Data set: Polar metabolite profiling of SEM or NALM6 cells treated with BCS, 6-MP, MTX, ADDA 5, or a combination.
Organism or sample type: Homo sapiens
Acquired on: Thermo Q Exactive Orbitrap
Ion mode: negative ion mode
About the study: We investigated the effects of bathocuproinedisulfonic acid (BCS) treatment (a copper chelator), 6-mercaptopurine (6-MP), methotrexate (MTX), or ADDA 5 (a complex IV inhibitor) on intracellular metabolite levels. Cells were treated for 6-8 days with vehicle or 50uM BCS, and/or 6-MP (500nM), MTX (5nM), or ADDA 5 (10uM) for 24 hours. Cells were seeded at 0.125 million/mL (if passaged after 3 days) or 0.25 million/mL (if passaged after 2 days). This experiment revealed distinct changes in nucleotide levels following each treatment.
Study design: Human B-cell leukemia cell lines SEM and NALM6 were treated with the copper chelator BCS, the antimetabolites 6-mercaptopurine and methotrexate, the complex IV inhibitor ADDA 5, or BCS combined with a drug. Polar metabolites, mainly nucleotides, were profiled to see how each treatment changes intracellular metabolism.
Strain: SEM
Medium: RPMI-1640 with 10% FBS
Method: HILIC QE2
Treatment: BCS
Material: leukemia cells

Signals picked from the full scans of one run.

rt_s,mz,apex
614,317.050,1.6e5
614,289.057,1.5e5
614,272.089,1.5e5
614,564.963,1.4e5
614,154.982,1.4e5
615,279.939,1.0e6
615,191.011,9.1e5
615,441.050,7.9e5
615,146.984,6.3e5
615,379.029,5.3e5
615,167.046,3.2e5
615,299.039,2.6e5
615,129.030,1.4e5
616,382.064,5.2e5
617,183.972,1.4e6
617,361.018,1.4e6
617,73.029,9.8e5
617,599.020,8.4e5
617,278.947,7.9e5
617,584.125,4.8e5
617,168.992,4.5e5
617,251.018,3.8e5
617,253.050,3.0e5
617,113.007,2.9e5
617,344.032,1.4e5
617,609.086,1.3e5
618,618.036,2.3e5
618,427.029,1.6e5
618,443.014,1.3e6
618,403.063,7.7e5
618,208.047,5.1e5
618,86.001,4.8e5
618,520.991,3.4e5
618,193.036,2.2e5
618,341.975,2.1e5
618,216.020,2.0e5
618,231.051,1.9e5
618,94.030,1.9e5
618,338.975,1.6e5
618,637.049,1.5e5
